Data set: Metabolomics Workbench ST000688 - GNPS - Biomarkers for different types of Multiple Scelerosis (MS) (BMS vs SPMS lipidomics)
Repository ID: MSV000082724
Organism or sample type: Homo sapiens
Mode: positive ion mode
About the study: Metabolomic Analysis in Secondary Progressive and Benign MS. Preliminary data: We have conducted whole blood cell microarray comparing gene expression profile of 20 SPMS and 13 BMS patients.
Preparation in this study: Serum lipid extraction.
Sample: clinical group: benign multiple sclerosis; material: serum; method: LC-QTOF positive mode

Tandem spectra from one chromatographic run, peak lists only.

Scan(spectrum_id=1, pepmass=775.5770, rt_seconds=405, ms2={
    184.0721: 100,
    185.0764: 30,
    186.0760: 19,
    198.0881: 41,
    199.0920: 9,
    385.2735: 77,
    386.2759: 81,
    390.2753: 41,
    391.2792: 30,
    464.3335: 5,
    509.2780: 6,
    634.5289: 17,
    635.5250: 4,
    768.5970: 13
})

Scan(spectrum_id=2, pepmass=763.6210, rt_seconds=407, ms2={
    124.9992: 3,
    184.0727: 100,
    185.0757: 50,
    186.0771: 39,
    187.0796: 6,
    761.1384: 5
})

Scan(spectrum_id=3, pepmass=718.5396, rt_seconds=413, ms2={
    184.0727: 12,
    577.5195: 100,
    718.5468: 63
})

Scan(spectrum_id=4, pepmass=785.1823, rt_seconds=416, ms2={
    184.0728: 100,
    185.0757: 14
})

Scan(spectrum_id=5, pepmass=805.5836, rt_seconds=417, ms2={
    184.0723: 7,
    185.0763: 2,
    502.3292: 14,
    503.3329: 2,
    506.3597: 10,
    507.3639: 2,
    603.5344: 5,
    604.5420: 1,
    663.4397: 5,
    663.9434: 1,
    664.2717: 1,
    668.2984: 1,
    765.4723: 2,
    805.5744: 100
})

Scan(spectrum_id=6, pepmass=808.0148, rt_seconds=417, ms2={
    146.9805: 11,
    184.0723: 21,
    465.2402: 2,
    603.5355: 18,
    625.5168: 75,
    749.5093: 100,
    805.9819: 4
})

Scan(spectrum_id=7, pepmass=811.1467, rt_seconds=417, ms2={
    124.9993: 5,
    184.0725: 100,
    185.0751: 29,
    808.9862: 8
})

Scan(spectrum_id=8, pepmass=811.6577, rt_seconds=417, ms2={
    86.0973: 2,
    124.9995: 5,
    184.0728: 100,
    185.0755: 37,
    808.9918: 9
})

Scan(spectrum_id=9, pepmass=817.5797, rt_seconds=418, ms2={
    124.9980: 2,
    184.0714: 22,
    185.0742: 7,
    502.3299: 6,
    506.3578: 9,
    525.3741: 2,
    526.3284: 7,
    535.3231: 2,
    603.5306: 2,
    627.5325: 2,
    628.5337: 2,
    675.4401: 5,
    811.6006: 7,
    817.5778: 100
})

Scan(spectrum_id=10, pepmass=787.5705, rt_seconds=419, ms2={
    86.0978: 4,
    125.0001: 8,
    184.0729: 100,
    184.9570: 7,
    185.0748: 31,
    525.3749: 3,
    785.0721: 13
})

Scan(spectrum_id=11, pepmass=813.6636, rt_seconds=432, ms2={
    86.0975: 3,
    124.9997: 6,
    184.0729: 100,
    185.0752: 41,
    524.3716: 2,
    525.3746: 2,
    811.0023: 12
})

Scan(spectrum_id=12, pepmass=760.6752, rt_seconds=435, ms2={
    124.9997: 5,
    184.0729: 100,
    185.0758: 31,
    742.6326: 7,
    758.1888: 5
})

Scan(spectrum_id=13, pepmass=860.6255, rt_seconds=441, ms2={
    146.9798: 1,
    184.0726: 1,
    590.3084: 1,
    655.5652: 2,
    677.5481: 10,
    800.5504: 1,
    801.5405: 13,
    860.6138: 100
})

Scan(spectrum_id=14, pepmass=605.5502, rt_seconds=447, ms2={
    215.1420: 1,
    223.0510: 2,
    264.2672: 4,
    265.2516: 1,
    265.2719: 3,
    271.2054: 3,
    279.1141: 8,
    297.1245: 2,
    335.1775: 7,
    343.0840: 1,
    361.0942: 1,
    549.2493: 1,
    587.5988: 1,
    605.5503: 100
})

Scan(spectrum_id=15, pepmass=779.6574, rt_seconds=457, ms2={
    184.0730: 1,
    387.2898: 2,
    388.2922: 2,
    393.2957: 1,
    439.2037: 2,
    495.2658: 5,
    551.3260: 3,
    596.5971: 10,
    607.3885: 1,
    638.5579: 1,
    638.5772: 1,
    720.5314: 1,
    720.5898: 22,
    779.6630: 100
})

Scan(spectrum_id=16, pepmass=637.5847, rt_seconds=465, ms2={
    337.2748: 14,
    338.2773: 18,
    339.2895: 17,
    340.2932: 21,
    602.5233: 100,
    620.5354: 16
})

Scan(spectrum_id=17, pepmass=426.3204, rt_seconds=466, ms2={
    118.9203: 3,
    136.9296: 2,
    162.9452: 21,
    180.9551: 7,
    184.0734: 3,
    222.0188: 3,
    223.0051: 3,
    240.0291: 6,
    264.2678: 17,
    265.2679: 3,
    294.1975: 2,
    417.3130: 24,
    417.8161: 7,
    426.3195: 100
})

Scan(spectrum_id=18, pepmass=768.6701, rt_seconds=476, ms2={
    184.0727: 8,
    236.2377: 2,
    237.2379: 1,
    264.2684: 12,
    265.2717: 9,
    266.2748: 4,
    563.5476: 1,
    587.5926: 3,
    588.6000: 5,
    590.6135: 2,
    606.6051: 3,
    627.5385: 2,
    709.5219: 2,
    768.6628: 100
})

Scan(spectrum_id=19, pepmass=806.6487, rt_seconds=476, ms2={
    184.0720: 5,
    361.2734: 2,
    387.2896: 4,
    420.3225: 2,
    446.3399: 2,
    586.5948: 1,
    604.6084: 1,
    623.5016: 1,
    665.5897: 2,
    747.4949: 1,
    766.5390: 1,
    777.1022: 1,
    804.0308: 1,
    806.6483: 100
})

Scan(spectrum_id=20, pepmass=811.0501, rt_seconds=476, ms2={
    184.0723: 100,
    185.0769: 6,
    264.2683: 11,
    626.5870: 8,
    627.5887: 44,
    628.5917: 33,
    630.6173: 12,
    631.6214: 18,
    751.5828: 76,
    752.5253: 11,
    752.5878: 96,
    792.6783: 16,
    793.6753: 31,
    806.6456: 10
})

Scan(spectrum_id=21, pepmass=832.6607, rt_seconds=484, ms2={
    184.0728: 10,
    185.0748: 1,
    359.2558: 1,
    387.2888: 1,
    612.6107: 1,
    627.5387: 1,
    630.6159: 1,
    649.5159: 7,
    691.6072: 1,
    773.5127: 6,
    803.1196: 2,
    803.6191: 1,
    829.9884: 1,
    832.6691: 100
})

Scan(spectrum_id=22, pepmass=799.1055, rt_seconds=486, ms2={
    124.9988: 3,
    184.0725: 91,
    264.2680: 26,
    265.2719: 12,
    282.2796: 6,
    589.6104: 3,
    600.6051: 8,
    601.6124: 12,
    618.6196: 9,
    619.6227: 34,
    637.6339: 5,
    780.6706: 21,
    781.6752: 100,
    799.1009: 6
})

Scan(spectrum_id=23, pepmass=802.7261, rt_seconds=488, ms2={
    125.0002: 4,
    184.0735: 100,
    185.0763: 31,
    784.6811: 9,
    800.1010: 5
})

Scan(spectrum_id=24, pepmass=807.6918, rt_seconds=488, ms2={
    124.9994: 1,
    184.0733: 8,
    185.0759: 2,
    594.6146: 1,
    600.6086: 1,
    618.6201: 1,
    624.5079: 1,
    624.5707: 2,
    624.6265: 8,
    748.4971: 1,
    748.5680: 3,
    748.6203: 21,
    802.6787: 1,
    807.6937: 100
})

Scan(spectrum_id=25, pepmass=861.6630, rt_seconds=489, ms2={
    184.0704: 2,
    640.5975: 4,
    678.6210: 3,
    764.5912: 8,
    765.5901: 4,
    802.1188: 3,
    802.6085: 8,
    803.6857: 4,
    823.6710: 16,
    823.7054: 2,
    824.6701: 7,
    831.6536: 15,
    832.1531: 12,
    861.6709: 100
})

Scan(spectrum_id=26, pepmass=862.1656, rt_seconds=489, ms2={
    184.0726: 16,
    640.6041: 11,
    641.5905: 7,
    764.5984: 24,
    765.5941: 20,
    765.6167: 7,
    780.5538: 9,
    802.6086: 17,
    823.6675: 56,
    824.6667: 24,
    825.6707: 8,
    832.1537: 41,
    832.6597: 14,
    862.1609: 100
})

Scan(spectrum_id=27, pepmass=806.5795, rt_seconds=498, ms2={
    184.0729: 19,
    185.0751: 3,
    186.0774: 3,
    575.5057: 1,
    601.5193: 1,
    623.5035: 5,
    721.4872: 1,
    747.4973: 9,
    777.1157: 1,
    806.5704: 100
})

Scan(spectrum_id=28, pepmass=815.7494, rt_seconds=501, ms2={
    86.0972: 3,
    124.9997: 7,
    184.0727: 100,
    184.9572: 3,
    797.6907: 17,
    813.0755: 8
})

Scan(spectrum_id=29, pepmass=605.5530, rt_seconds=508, ms2={
    236.2369: 8,
    237.2400: 5,
    250.2523: 5,
    251.2558: 4,
    252.2680: 10,
    253.2718: 7,
    264.2686: 100,
    265.2719: 87,
    282.2790: 14,
    283.2822: 13,
    341.3604: 3,
    575.5957: 8,
    587.5960: 30,
    603.6600: 3
})

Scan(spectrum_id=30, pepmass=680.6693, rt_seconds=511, ms2={
    239.2349: 2,
    263.2363: 9,
    381.3015: 3,
    383.3148: 67,
    407.3152: 100,
    409.3308: 5,
    495.2644: 2,
    575.5042: 83,
    607.3926: 4,
    663.4535: 7,
    663.5493: 3,
    680.6605: 10
})

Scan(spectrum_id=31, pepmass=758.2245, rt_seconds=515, ms2={
    147.0642: 1,
    184.0723: 44,
    207.0313: 1,
    221.0836: 3,
    281.0505: 16,
    299.0614: 4,
    326.9653: 1,
    341.0179: 7,
    355.0698: 7,
    359.0280: 2,
    415.0365: 6,
    429.0887: 10,
    503.1067: 13,
    758.2216: 100
})

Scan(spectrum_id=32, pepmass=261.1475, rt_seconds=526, ms2={
    54.9852: 2,
    98.9743: 100,
    99.9778: 33,
    116.9834: 24,
    140.0002: 41,
    140.9995: 15,
    141.0082: 7,
    158.0148: 7,
    159.0337: 23,
    159.0543: 7,
    178.0586: 33,
    219.0749: 16,
    242.9665: 4
})

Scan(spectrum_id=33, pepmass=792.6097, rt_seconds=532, ms2={
    88.1129: 6,
    184.0713: 4,
    603.5424: 3,
    609.5375: 1,
    651.5344: 1,
    668.6342: 1,
    672.6298: 46,
    672.6660: 1,
    705.5045: 2,
    732.6357: 2,
    733.5194: 4,
    733.5803: 1,
    792.6045: 100
})

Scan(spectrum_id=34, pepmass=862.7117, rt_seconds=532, ms2={
    387.2871: 2,
    476.3805: 1,
    573.4963: 1,
    591.4917: 1,
    721.6406: 1,
    743.6313: 1,
    780.5585: 6,
    802.6165: 1,
    803.5470: 1,
    804.5501: 4,
    827.7363: 1,
    845.7319: 2,
    859.8749: 2,
    862.7107: 100
})

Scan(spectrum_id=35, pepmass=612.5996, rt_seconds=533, ms2={
    57.0757: 1,
    81.0697: 2,
    95.0865: 1,
    255.2276: 1,
    262.2540: 5,
    285.2215: 2,
    287.2283: 1,
    313.2639: 5,
    492.3810: 8,
    577.5182: 2,
    594.6362: 2,
    594.6569: 2,
    595.5984: 1,
    612.5963: 100
})

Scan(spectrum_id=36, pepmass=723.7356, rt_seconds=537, ms2={
    74.0973: 15,
    264.2668: 12,
    282.2811: 9,
    398.2741: 6,
    520.4578: 7,
    551.3269: 7,
    614.6335: 20,
    632.6328: 75,
    636.6555: 11,
    650.6506: 19,
    663.4568: 31,
    664.4743: 10,
    706.5075: 33,
    723.7363: 100
})

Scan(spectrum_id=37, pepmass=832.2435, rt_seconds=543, ms2={
    184.0722: 10,
    221.0831: 4,
    281.0504: 8,
    299.0610: 2,
    341.0174: 3,
    355.0694: 26,
    415.0352: 4,
    429.0885: 5,
    503.1063: 4,
    649.5164: 8,
    686.6445: 4,
    772.6144: 6,
    773.5100: 8,
    832.2416: 100
})

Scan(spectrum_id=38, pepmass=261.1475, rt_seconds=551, ms2={
    98.9760: 100,
    99.9770: 19,
    116.9889: 15,
    140.0016: 32,
    140.9798: 16,
    141.0040: 32,
    158.9991: 39,
    159.0325: 43,
    159.9987: 27,
    160.0322: 45,
    177.0452: 18,
    178.0117: 14,
    201.0233: 23,
    243.2077: 13
})

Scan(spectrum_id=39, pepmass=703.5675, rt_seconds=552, ms2={
    184.0719: 14,
    247.1291: 2,
    319.2227: 1,
    335.2188: 3,
    344.2592: 1,
    585.4670: 1,
    603.4722: 1,
    614.4632: 1,
    615.4750: 8,
    632.4744: 2,
    680.6194: 21,
    685.5534: 3,
    701.3877: 1,
    703.5696: 100
})

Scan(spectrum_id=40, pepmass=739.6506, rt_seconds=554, ms2={
    439.3701: 7,
    440.3811: 14,
    441.3869: 8,
    442.3877: 6,
    461.3644: 6,
    465.3842: 7,
    493.4193: 6,
    494.4236: 6,
    550.4833: 7,
    573.4809: 6,
    578.5138: 9,
    606.5515: 7,
    681.6281: 29,
    739.6570: 100
})

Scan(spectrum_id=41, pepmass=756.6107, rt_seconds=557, ms2={
    184.0722: 3,
    337.2417: 16,
    338.2441: 1,
    355.2516: 6,
    373.2647: 1,
    397.2921: 3,
    415.2996: 1,
    416.3123: 1,
    573.4771: 1,
    636.5326: 2,
    696.5874: 34,
    700.6572: 4,
    714.5953: 2,
    756.6095: 100
})

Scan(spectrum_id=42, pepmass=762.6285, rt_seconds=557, ms2={
    463.3782: 36,
    465.3932: 100,
    467.4085: 25,
    489.3939: 24,
    491.4089: 49,
    517.4252: 33,
    519.4393: 28,
    545.4566: 45,
    547.4728: 25,
    573.4875: 43,
    575.5037: 22,
    601.5189: 33,
    680.6204: 42,
    745.6345: 20
})

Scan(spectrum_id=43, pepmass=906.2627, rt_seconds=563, ms2={
    184.0723: 5,
    207.0313: 1,
    221.0836: 3,
    281.0508: 4,
    295.1031: 1,
    299.0612: 1,
    341.0179: 4,
    355.0699: 14,
    359.0282: 1,
    415.0356: 1,
    429.0892: 21,
    503.1080: 2,
    889.2371: 1,
    906.2617: 100
})

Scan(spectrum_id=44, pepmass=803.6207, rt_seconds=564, ms2={
    184.0720: 10,
    185.0737: 2,
    413.2654: 18,
    493.4189: 2,
    519.4437: 2,
    597.4912: 2,
    701.5806: 2,
    718.6069: 5,
    743.4590: 3,
    743.6257: 5,
    761.6342: 4,
    785.6721: 2,
    785.7508: 4,
    803.6222: 100
})

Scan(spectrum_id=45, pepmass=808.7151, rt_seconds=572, ms2={
    88.1120: 20,
    184.0722: 36,
    467.4082: 28,
    491.4118: 17,
    519.4426: 19,
    521.4566: 17,
    547.4686: 26,
    549.4846: 27,
    551.5023: 21,
    577.5184: 88,
    603.5305: 17,
    625.5151: 31,
    749.5089: 42,
    808.7185: 100
})

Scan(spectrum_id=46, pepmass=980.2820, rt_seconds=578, ms2={
    207.0316: 1,
    221.0838: 3,
    281.0510: 7,
    295.1036: 2,
    299.0622: 2,
    341.0177: 3,
    355.0699: 8,
    359.0285: 1,
    369.1210: 1,
    415.0367: 2,
    429.0894: 13,
    503.1086: 10,
    963.2547: 2,
    980.2830: 100
})

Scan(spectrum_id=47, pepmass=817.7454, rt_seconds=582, ms2={
    518.4293: 31,
    519.4413: 38,
    520.4446: 66,
    521.4570: 57,
    522.4603: 100,
    544.4450: 37,
    545.4570: 21,
    546.4604: 44,
    571.4727: 19,
    572.4761: 48,
    574.4915: 39,
    599.5040: 22,
    600.5078: 68,
    800.6867: 70
})

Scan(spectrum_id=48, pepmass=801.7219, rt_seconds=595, ms2={
    184.0726: 18,
    261.2211: 46,
    285.2432: 8,
    313.2745: 8,
    317.2494: 15,
    471.4218: 9,
    499.4523: 10,
    521.4583: 16,
    523.4730: 96,
    545.4579: 100,
    547.4756: 7,
    573.4896: 90,
    601.5204: 16,
    783.6881: 93
})

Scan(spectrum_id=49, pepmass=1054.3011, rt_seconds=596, ms2={
    221.0830: 3,
    281.0520: 5,
    295.1035: 2,
    341.0157: 2,
    355.0692: 13,
    415.0365: 2,
    429.0903: 7,
    503.1098: 8,
    559.4751: 2,
    561.4927: 2,
    597.4894: 2,
    599.5040: 2,
    1037.2719: 2,
    1054.3008: 100
})

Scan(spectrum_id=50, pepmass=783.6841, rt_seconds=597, ms2={
    184.0722: 13,
    185.0760: 2,
    261.2195: 4,
    471.4261: 1,
    484.4331: 2,
    496.4468: 1,
    499.4517: 2,
    508.4463: 2,
    509.4495: 2,
    510.4529: 2,
    523.4663: 2,
    538.4780: 2,
    724.4957: 1,
    783.6868: 100
})

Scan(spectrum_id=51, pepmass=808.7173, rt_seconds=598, ms2={
    508.4450: 51,
    509.4520: 70,
    510.4603: 79,
    511.4641: 76,
    522.4615: 32,
    523.4641: 33,
    535.4670: 52,
    536.4770: 39,
    537.4794: 47,
    548.4778: 69,
    549.4803: 100,
    562.4927: 65,
    563.4962: 97,
    565.5111: 32
})

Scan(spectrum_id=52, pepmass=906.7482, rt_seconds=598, ms2={
    561.4880: 14,
    573.4834: 5,
    575.4985: 2,
    585.4855: 3,
    595.4692: 6,
    597.4879: 4,
    599.5021: 3,
    609.4888: 3,
    621.4851: 6,
    647.5057: 4,
    875.7111: 41,
    888.7401: 2,
    889.7473: 2,
    906.7565: 100
})

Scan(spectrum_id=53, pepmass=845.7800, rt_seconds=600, ms2={
    545.4565: 18,
    546.4603: 35,
    547.4731: 29,
    548.4762: 56,
    549.4884: 54,
    550.4916: 100,
    571.4725: 34,
    572.4764: 73,
    573.4882: 25,
    574.4917: 54,
    576.5073: 23,
    599.5036: 23,
    600.5075: 59,
    828.7169: 66
})

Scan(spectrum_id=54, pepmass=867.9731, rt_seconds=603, ms2={
    88.1119: 35,
    523.4716: 100,
    547.4707: 22,
    549.4896: 18,
    569.4588: 19,
    577.5236: 23,
    595.4638: 25,
    597.4897: 59,
    601.5211: 19,
    623.5061: 37,
    835.7250: 22,
    849.7377: 19,
    851.6976: 19,
    853.7289: 72
})

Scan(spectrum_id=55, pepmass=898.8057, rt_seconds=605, ms2={
    575.4994: 13,
    576.5061: 28,
    577.5092: 26,
    597.4863: 12,
    598.4907: 40,
    599.4963: 62,
    600.5057: 52,
    601.5110: 77,
    602.5213: 44,
    603.5250: 50,
    624.5060: 19,
    625.5103: 26,
    863.7397: 10,
    881.7501: 100
})

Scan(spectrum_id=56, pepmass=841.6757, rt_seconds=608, ms2={
    236.2369: 2,
    262.2512: 1,
    264.2683: 2,
    537.4904: 1,
    559.5658: 2,
    563.5067: 2,
    584.5774: 1,
    585.4911: 2,
    585.5812: 3,
    599.5028: 2,
    613.6117: 1,
    823.7184: 3,
    825.6949: 8,
    841.6727: 100
})

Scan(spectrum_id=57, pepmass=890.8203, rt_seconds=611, ms2={
    88.1118: 5,
    236.2363: 1,
    262.2531: 1,
    264.2678: 10,
    549.4972: 1,
    577.5175: 4,
    579.5345: 13,
    586.5928: 11,
    591.4988: 1,
    603.5329: 1,
    617.5098: 2,
    872.8356: 2,
    873.7556: 4,
    890.8295: 100
})

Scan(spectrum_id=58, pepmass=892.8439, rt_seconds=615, ms2={
    88.1122: 7,
    262.2526: 12,
    264.2686: 5,
    549.4885: 2,
    575.5070: 2,
    577.5187: 7,
    612.5114: 2,
    612.6090: 19,
    619.5339: 1,
    622.4892: 1,
    636.6292: 2,
    874.8594: 3,
    892.8469: 100
})

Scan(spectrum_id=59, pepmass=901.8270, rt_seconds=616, ms2={
    577.5115: 20,
    578.5176: 18,
    597.8644: 14,
    599.5016: 22,
    600.5068: 45,
    601.5131: 90,
    602.5182: 99,
    603.5284: 77,
    604.5328: 74,
    605.5422: 36,
    606.5457: 30,
    627.5278: 27,
    628.5299: 26,
    884.7720: 100
})

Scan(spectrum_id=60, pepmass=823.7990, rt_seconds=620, ms2={
    239.2359: 2,
    521.4581: 4,
    522.4614: 6,
    523.4733: 50,
    524.4768: 76,
    549.4888: 62,
    550.4918: 100,
    551.5032: 15,
    552.5082: 29,
    577.5208: 36,
    578.5237: 73,
    606.5558: 3,
    806.7346: 4,
    821.1003: 2
})
